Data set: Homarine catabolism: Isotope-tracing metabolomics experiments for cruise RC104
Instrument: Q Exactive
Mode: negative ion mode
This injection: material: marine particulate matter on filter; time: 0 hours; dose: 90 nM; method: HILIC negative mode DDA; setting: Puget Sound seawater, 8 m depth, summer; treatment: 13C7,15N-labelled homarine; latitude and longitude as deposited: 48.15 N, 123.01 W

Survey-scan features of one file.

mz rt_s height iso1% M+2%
146.0543 1487 5.3e4 - -
105.0180 1488 8.2e4 - -
117.0445 1488 7.7e4 - -
208.0721 1488 7.5e4 - -
147.0552 1488 6.2e4 - -
354.8915 1488 6.1e4 - -
121.9983 1488 5.5e4 - -
99.0074 1489 8.6e4 - -
139.0614 1489 7.8e4 - -
174.0298 1489 7.4e4 - -
136.0392 1489 6.4e4 - -
145.0244 1489 6.2e4 - -
124.9980 1489 6.2e4 - -
61.0141 1489 5.8e4 - -
390.8693 1491 8.3e4 - -
233.0675 1491 7.2e4 - -
197.0673 1491 6.5e4 - -
85.9983 1491 5.9e4 - -
238.9127 1491 5.8e4 - -
87.0268 1492 8.5e4 - -
184.0065 1492 8.2e4 - -
84.0208 1495 8.4e4 - -
121.0282 1496 7.7e4 - -
